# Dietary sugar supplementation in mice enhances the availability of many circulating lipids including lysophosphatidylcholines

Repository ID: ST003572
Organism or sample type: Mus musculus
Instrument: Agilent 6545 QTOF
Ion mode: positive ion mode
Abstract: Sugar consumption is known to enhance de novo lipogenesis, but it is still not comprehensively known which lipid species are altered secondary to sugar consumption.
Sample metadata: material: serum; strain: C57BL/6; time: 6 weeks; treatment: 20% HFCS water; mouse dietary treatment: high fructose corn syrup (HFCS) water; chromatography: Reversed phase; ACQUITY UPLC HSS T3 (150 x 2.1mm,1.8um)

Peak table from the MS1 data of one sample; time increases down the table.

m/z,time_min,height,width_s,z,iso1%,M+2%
936.6,19.14,3.0e2,3,-,-,-
657.5,19.15,1.6e3,6,1,52,22
672.4,19.15,3.1e2,4,-,-,-
864.5,19.15,2.7e2,6,-,-,-
848.6,19.15,8.2e2,7,-,-,-
339.3,19.15,4.5e2,5,-,-,-
573.4,19.15,3.3e2,4,-,-,-
766.6,19.16,7.8e2,3,-,-,-
601.5,19.16,3.9e2,3,-,-,-
716.5,19.19,3.4e2,26,-,-,-
802.6,19.19,3.3e2,3,-,-,-
283.3,19.21,7.7e2,10,-,-,-
264.9,19.24,3.7e2,5,-,-,-
748.5,19.24,3.2e2,2,-,-,-
779.8,19.27,1.8e3,3,1,53,-
793.7,19.27,7.7e2,8,1,67,-
788.6,19.27,6.6e2,3,-,-,-
484.4,19.28,3.3e2,4,-,-,-
793.8,19.29,1.0e3,3,1,52,-
288.9,19.29,4.1e2,3,-,-,-
730.6,19.29,4.0e2,10,-,-,-
779.8,19.30,1.5e3,3,1,64,-
828.7,19.30,4.7e2,5,-,-,-
810.6,19.30,3.3e2,10,-,-,-
818.6,19.30,1.2e3,7,1,50,-
796.7,19.30,4.3e2,8,-,-,-
850.7,19.31,7.4e2,6,1,51,-
564.4,19.31,6.5e2,5,1,49,-
828.6,19.32,9.7e2,7,1,55,-
850.6,19.32,6.1e2,7,1,62,-
741.6,19.33,6.7e2,6,-,-,-
770.7,19.33,2.6e2,4,-,-,-
824.7,19.34,5.5e2,5,1,58,-
792.6,19.35,9.5e2,7,-,-,-
743.6,19.35,3.4e2,2,-,-,-
388.4,19.39,6.7e2,7,-,-,-
766.6,19.39,3.4e2,3,-,-,-
836.7,19.40,9.2e2,2,1,45,-
892.5,19.41,4.4e2,45,-,-,-
788.6,19.41,4.1e2,26,-,-,-
840.7,19.41,2.5e2,3,-,-,-
904.7,19.43,3.2e2,6,-,-,-
803.6,19.43,3.1e2,4,-,-,-
780.6,19.44,1.3e3,6,-,-,-
920.6,19.45,3.9e2,7,-,-,-
802.6,19.45,6.0e2,7,-,-,-
903.7,19.45,5.5e2,9,-,-,-
781.6,19.46,5.9e2,6,-,-,-
283.3,19.46,5.9e2,9,-,-,-
936.6,19.47,2.7e2,9,-,-,-
787.7,19.48,8.0e2,7,-,-,-
654.7,19.48,6.8e2,5,-,-,-
822.6,19.48,6.3e2,6,-,-,-
848.7,19.48,5.7e2,6,-,-,-
548.5,19.48,5.7e2,5,-,-,-
609.6,19.48,3.0e2,5,-,-,-
818.7,19.49,4.9e2,5,-,-,-
809.7,19.50,3.5e2,9,-,-,-
603.5,19.51,4.6e2,4,-,-,-
744.5,19.51,2.6e2,2,-,-,-
823.6,19.53,4.2e2,5,-,-,-
788.7,19.53,4.1e2,8,-,-,-
732.6,19.54,6.4e2,6,1,43,-
743.6,19.54,3.1e2,7,-,-,-
283.3,19.54,6.5e2,7,-,-,-
429.4,19.55,6.7e2,7,-,-,-
704.5,19.55,3.7e2,4,-,-,-
430.4,19.56,4.3e2,6,-,-,-
445.4,19.57,1.7e3,6,1,36,-
549.4,19.58,3.9e2,3,-,-,-
808.6,19.59,3.5e2,4,-,-,-
804.6,19.60,8.4e2,6,1,51,-
826.6,19.60,4.9e2,6,-,-,-
756.6,19.61,4.0e2,2,-,-,-
782.6,19.62,1.5e3,6,1,53,-
816.6,19.62,3.6e2,13,-,-,-
771.6,19.63,3.1e2,4,-,-,-
283.3,19.64,8.0e2,13,-,-,-
716.4,19.64,3.3e2,8,-,-,-
577.4,19.64,7.0e2,4,-,-,-
667.5,19.66,9.8e2,5,1,46,-
369.4,19.66,4.2e2,12,-,-,-
242.9,19.67,4.2e2,5,-,-,-
264.9,19.67,3.2e2,3,-,-,-
662.6,19.68,3.8e2,5,-,-,-
565.6,19.70,4.2e2,7,-,-,-
769.6,19.70,3.2e2,5,-,-,-
849.6,19.71,4.5e2,3,-,-,-
766.6,19.71,2.7e2,4,-,-,-
704.5,19.72,3.6e2,6,-,-,-
591.5,19.73,9.6e2,5,1,50,-
917.6,19.73,5.1e2,7,-,-,-
792.7,19.74,1.3e3,5,1,55,-
897.8,19.74,9.3e2,6,-,-,-
890.6,19.74,5.0e2,6,-,-,-
848.6,19.74,1.3e3,6,1,58,21
900.7,19.75,7.7e2,6,1,63,-
630.6,19.76,4.8e2,4,-,-,-
911.8,19.76,4.3e2,5,-,-,-
891.6,19.76,3.9e2,6,1,80,-
648.6,19.76,3.9e2,4,-,-,-
760.6,19.77,3.6e2,9,-,-,-
766.6,19.78,6.5e2,3,1,67,-
871.8,19.79,5.2e2,6,-,-,-
758.6,19.79,4.5e2,7,-,-,-
445.4,19.80,1.4e3,6,1,39,-
822.6,19.80,5.9e2,6,1,58,-
874.6,19.80,4.2e2,5,-,-,-
741.5,19.82,4.7e2,5,-,-,-
430.4,19.82,4.2e2,4,-,-,-
313.3,19.83,5.0e2,7,-,-,-
429.4,19.83,5.0e2,6,-,-,-
633.5,19.83,1.4e3,6,1,42,-
1212.0,19.83,6.1e2,4,1,71,-
662.6,19.83,3.6e2,3,-,-,-
685.5,19.83,3.5e2,5,-,-,-
678.5,19.83,2.5e2,5,-,-,-
577.5,19.84,1.1e3,5,1,40,-
529.5,19.84,4.6e2,6,-,-,-
596.5,19.84,3.3e2,5,-,-,-
667.5,19.85,6.7e2,6,1,58,-
1238.0,19.88,3.4e2,2,-,-,-
684.2,19.88,7.1e2,5,-,-,-
652.7,19.88,4.0e2,5,-,-,-
603.5,19.89,9.2e2,2,-,-,-
620.6,19.89,6.0e2,5,-,-,-
701.5,19.89,3.0e2,5,-,-,-
685.2,19.90,5.1e2,7,-,-,-
1264.1,19.91,5.5e2,4,1,77,-
242.9,19.91,4.5e2,32,-,-,-
708.7,19.91,3.1e2,3,-,-,-
711.5,19.92,4.8e2,6,-,-,-
686.2,19.92,4.2e2,6,-,-,-
788.5,19.92,2.5e2,4,-,-,-
288.9,19.93,4.4e2,17,-,-,-
728.5,19.93,3.8e2,5,-,-,-
625.4,19.93,3.1e2,4,-,-,-
603.5,19.94,1.7e3,4,1,59,-
340.3,19.95,6.8e2,7,-,-,-
810.7,19.96,3.9e2,8,-,-,-
620.6,19.96,3.4e2,5,-,-,-
748.5,19.96,3.0e2,8,-,-,-
594.6,19.97,5.3e2,5,-,-,-
616.6,19.98,5.1e2,6,-,-,-
664.5,19.98,3.4e2,6,-,-,-
741.5,19.98,2.8e2,2,-,-,-
206.1,19.98,4.2e2,4,-,-,-
672.4,19.98,2.6e2,2,-,-,-
618.6,20.00,8.7e2,6,-,-,-
150.1,20.00,8.6e2,5,-,-,-
801.7,20.00,5.8e2,8,-,-,-
575.5,20.01,1.4e3,8,1,45,-
642.6,20.01,4.1e2,8,-,-,-
590.5,20.01,3.7e2,7,-,-,-
604.6,20.02,5.8e2,4,-,-,-
589.5,20.02,3.6e2,5,-,-,-
766.6,20.02,2.8e2,7,-,-,-
632.6,20.03,3.3e2,5,-,-,-
736.6,20.03,6.1e2,5,-,-,-
529.5,20.06,5.1e2,6,-,-,-
952.6,20.08,2.8e2,3,-,-,-
563.4,20.08,1.5e3,8,-,-,-
628.6,20.08,5.2e2,7,-,-,-
834.7,20.08,3.7e2,5,-,-,-
820.6,20.09,3.1e2,5,-,-,-
369.4,20.10,1.2e3,13,1,30,-
558.5,20.10,6.5e2,7,1,51,-
668.6,20.11,1.1e3,6,1,39,-
564.4,20.11,6.8e2,7,-,-,-
646.6,20.11,5.2e2,6,-,-,-
579.4,20.13,3.9e2,5,-,-,-
685.4,20.14,2.7e2,3,-,-,-
220.9,20.15,4.3e2,30,-,-,-
642.6,20.16,4.0e2,4,-,-,-
748.5,20.16,3.1e2,10,-,-,-
440.4,20.18,3.1e2,5,-,-,-
704.5,20.20,3.7e2,9,-,-,-
685.4,20.21,3.3e2,6,-,-,-
936.6,20.22,3.1e2,9,-,-,-
780.7,20.24,3.5e2,2,-,-,-
885.8,20.24,2.7e2,2,-,-,-
836.6,20.26,5.0e2,6,-,-,-
852.7,20.27,2.7e2,3,-,-,-
283.3,20.29,7.1e2,36,-,-,-
216.9,20.32,4.6e2,22,-,-,-
689.6,20.35,4.8e2,3,-,-,-
688.6,20.36,6.0e2,7,-,-,-
666.6,20.37,5.3e2,7,-,-,-
704.5,20.37,3.8e2,6,-,-,-
288.9,20.37,3.7e2,18,-,-,-
892.5,20.37,3.7e2,50,-,-,-
1079.9,20.39,8.4e2,4,1,92,-
769.6,20.39,5.1e2,6,-,-,-
685.4,20.39,2.8e2,3,-,-,-
654.6,20.40,3.1e2,3,-,-,-
656.6,20.41,6.1e2,4,-,-,-
662.6,20.41,3.8e2,5,-,-,-
850.7,20.41,2.8e2,4,-,-,-
815.7,20.42,6.4e2,10,-,-,-
761.6,20.42,3.6e2,4,-,-,-
